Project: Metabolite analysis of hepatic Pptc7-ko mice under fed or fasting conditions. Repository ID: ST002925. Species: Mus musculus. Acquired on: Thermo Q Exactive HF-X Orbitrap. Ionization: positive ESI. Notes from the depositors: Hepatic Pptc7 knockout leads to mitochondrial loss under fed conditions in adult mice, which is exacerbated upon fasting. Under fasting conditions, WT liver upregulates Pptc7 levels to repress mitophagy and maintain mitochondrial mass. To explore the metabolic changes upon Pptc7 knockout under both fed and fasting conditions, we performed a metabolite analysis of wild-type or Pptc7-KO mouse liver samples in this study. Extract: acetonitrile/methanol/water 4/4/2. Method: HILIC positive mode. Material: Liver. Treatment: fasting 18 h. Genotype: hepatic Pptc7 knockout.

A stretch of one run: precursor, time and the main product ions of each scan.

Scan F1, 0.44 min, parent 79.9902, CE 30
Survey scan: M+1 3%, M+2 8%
strong (>30%): 53.039 60.894

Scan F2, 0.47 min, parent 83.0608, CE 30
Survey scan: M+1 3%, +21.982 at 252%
strong (>30%): 83.061
weak (<5%): 55.055 56.050

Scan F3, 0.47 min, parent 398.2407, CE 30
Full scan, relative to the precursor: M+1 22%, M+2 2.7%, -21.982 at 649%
strong (>30%): 398.241

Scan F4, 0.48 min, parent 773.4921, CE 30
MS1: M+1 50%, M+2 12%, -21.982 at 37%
strong (>30%): 398.241

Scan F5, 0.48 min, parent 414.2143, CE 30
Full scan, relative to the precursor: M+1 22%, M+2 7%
strong (>30%): 414.215

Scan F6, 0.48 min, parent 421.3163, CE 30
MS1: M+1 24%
strong (>30%): 376.259

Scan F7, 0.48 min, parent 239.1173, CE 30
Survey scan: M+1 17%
strong (>30%): 239.118
medium (5-30%): 120.081

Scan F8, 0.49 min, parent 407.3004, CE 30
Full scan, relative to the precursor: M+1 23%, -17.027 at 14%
strong (>30%): 376.259

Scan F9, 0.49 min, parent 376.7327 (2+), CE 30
strong (>30%): 292.202 293.186 302.186 358.248
medium (5-30%): 57.071 209.128

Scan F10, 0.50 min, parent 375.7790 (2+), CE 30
strong (>30%): 293.186 302.186 358.249
medium (5-30%): 57.071 209.128 292.202

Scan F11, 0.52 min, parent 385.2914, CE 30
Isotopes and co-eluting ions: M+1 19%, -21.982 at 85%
strong (>30%): 385.292

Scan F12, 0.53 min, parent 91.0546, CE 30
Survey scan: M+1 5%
strong (>30%): 91.055
medium (5-30%): 65.039

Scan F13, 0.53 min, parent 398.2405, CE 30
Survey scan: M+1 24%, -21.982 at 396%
strong (>30%): 398.241
weak (<5%): 119.086

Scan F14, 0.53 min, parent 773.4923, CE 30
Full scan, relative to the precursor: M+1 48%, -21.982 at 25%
strong (>30%): 398.241

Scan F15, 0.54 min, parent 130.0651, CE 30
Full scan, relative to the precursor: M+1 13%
strong (>30%): 130.065
weak (<5%): 103.055

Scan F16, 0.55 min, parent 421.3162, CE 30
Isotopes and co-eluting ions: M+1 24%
strong (>30%): 376.259

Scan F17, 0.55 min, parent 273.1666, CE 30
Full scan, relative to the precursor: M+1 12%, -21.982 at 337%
strong (>30%): 273.167

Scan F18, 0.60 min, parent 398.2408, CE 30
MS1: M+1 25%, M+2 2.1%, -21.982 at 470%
strong (>30%): 398.241
weak (<5%): 119.086

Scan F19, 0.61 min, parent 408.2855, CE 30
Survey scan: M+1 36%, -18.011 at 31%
strong (>30%): 377.262
medium (5-30%): 289.104 357.279 391.209
weak (<5%): 95.086 376.259

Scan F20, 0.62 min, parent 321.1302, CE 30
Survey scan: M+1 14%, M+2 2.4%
strong (>30%): 321.130
weak (<5%): 187.057

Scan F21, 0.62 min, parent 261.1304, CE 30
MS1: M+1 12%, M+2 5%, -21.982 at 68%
strong (>30%): 261.131

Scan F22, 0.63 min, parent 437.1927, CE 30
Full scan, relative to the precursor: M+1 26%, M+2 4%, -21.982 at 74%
strong (>30%): 437.193
weak (<5%): 303.120

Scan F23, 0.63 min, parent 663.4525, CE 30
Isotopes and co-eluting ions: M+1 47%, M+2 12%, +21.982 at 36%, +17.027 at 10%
strong (>30%): 439.203 495.265
medium (5-30%): 383.140 551.328

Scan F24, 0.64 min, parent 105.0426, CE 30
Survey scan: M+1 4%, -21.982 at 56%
strong (>30%): 79.055 103.054 105.045
medium (5-30%): 66.923

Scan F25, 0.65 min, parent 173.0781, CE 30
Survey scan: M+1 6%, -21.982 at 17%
strong (>30%): 173.078
weak (<5%): 145.101

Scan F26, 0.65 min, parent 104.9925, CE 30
strong (>30%): 79.055 95.049 98.938 103.055

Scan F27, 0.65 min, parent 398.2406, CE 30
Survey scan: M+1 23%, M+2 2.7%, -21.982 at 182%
strong (>30%): 398.241

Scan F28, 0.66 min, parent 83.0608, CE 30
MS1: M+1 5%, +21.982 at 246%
strong (>30%): 83.061
weak (<5%): 55.055 56.050

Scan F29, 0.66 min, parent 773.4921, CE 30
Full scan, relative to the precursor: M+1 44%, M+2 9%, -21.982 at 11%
strong (>30%): 398.241

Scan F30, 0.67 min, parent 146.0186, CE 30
strong (>30%): 60.903 62.930 80.058 87.044 91.054 100.076 102.092 105.045 121.966 133.076

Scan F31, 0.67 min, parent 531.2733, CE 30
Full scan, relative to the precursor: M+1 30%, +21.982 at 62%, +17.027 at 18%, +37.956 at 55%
strong (>30%): 119.086
medium (5-30%): 133.065

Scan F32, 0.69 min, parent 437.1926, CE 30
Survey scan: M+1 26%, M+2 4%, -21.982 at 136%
strong (>30%): 437.193
weak (<5%): 303.120

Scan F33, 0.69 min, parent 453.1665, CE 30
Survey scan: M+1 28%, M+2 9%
strong (>30%): 453.165
weak (<5%): 70.007 89.060 184.039 210.185 268.084 303.711 349.093

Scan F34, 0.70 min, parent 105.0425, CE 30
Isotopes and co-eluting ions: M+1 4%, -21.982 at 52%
strong (>30%): 103.054 105.045
medium (5-30%): 78.034 79.055 103.051

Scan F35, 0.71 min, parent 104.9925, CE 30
strong (>30%): 71.992 78.034 79.055 85.892 103.054
medium (5-30%): 52.018 52.893 69.030 87.107

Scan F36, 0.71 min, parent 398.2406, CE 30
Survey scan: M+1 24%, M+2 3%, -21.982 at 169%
strong (>30%): 398.241

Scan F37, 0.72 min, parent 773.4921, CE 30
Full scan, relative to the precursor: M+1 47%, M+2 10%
strong (>30%): 398.241

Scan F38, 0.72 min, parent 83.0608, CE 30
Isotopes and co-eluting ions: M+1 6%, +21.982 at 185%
strong (>30%): 83.061
weak (<5%): 55.055 56.050

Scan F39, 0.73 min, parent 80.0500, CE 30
strong (>30%): 80.050
weak (<5%): 53.039

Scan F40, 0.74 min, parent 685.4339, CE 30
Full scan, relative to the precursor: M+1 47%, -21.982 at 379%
strong (>30%): 685.435
weak (<5%): 670.411

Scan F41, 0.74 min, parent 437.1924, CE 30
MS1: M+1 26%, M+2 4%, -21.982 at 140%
strong (>30%): 437.193
weak (<5%): 303.120

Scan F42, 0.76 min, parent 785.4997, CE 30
strong (>30%): 123.055 495.265 551.328
medium (5-30%): 439.203 607.390

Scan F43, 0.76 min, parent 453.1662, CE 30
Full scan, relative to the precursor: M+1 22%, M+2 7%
strong (>30%): 453.164
medium (5-30%): 210.185
weak (<5%): 50.003 81.031 89.060 227.177 227.211 300.060 348.205

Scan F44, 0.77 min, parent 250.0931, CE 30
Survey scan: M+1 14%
strong (>30%): 136.062 205.988 229.003
medium (5-30%): 137.065 169.966 187.977 206.117 210.993 234.149
weak (<5%): 91.055

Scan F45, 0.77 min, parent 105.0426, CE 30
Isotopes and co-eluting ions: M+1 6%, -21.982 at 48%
strong (>30%): 105.045
medium (5-30%): 54.895 79.055 103.054

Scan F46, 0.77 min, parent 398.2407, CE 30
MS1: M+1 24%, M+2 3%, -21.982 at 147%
strong (>30%): 398.241

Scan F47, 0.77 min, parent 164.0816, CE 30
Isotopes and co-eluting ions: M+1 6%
strong (>30%): 123.055

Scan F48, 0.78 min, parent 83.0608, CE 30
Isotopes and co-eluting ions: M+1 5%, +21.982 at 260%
strong (>30%): 83.061
weak (<5%): 55.055 56.050

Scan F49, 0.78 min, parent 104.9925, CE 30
strong (>30%): 78.034 79.055 103.055
medium (5-30%): 91.960

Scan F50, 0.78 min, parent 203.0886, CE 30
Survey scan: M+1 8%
strong (>30%): 203.089
weak (<5%): 161.079

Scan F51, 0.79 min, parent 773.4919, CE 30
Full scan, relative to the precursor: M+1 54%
strong (>30%): 398.241

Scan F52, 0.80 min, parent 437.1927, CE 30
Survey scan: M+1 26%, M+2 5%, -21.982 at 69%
strong (>30%): 437.193
weak (<5%): 303.120

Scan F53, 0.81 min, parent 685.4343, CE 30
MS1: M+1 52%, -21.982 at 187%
strong (>30%): 685.435
weak (<5%): 670.411

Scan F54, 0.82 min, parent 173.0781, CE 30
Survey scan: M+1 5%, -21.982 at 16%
strong (>30%): 173.078
weak (<5%): 130.159 131.085 145.101

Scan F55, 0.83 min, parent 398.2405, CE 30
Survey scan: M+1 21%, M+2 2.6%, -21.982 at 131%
strong (>30%): 398.241

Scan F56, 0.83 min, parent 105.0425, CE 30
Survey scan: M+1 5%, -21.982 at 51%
strong (>30%): 105.045
medium (5-30%): 79.055 88.066 103.055 103.110

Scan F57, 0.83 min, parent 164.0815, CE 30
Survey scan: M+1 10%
strong (>30%): 123.055

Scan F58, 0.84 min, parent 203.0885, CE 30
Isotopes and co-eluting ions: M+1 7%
strong (>30%): 203.089
weak (<5%): 161.079

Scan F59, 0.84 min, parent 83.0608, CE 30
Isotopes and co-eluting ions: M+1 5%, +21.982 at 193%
strong (>30%): 83.061
weak (<5%): 55.055 56.050

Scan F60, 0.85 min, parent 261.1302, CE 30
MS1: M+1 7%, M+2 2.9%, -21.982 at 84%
strong (>30%): 261.131
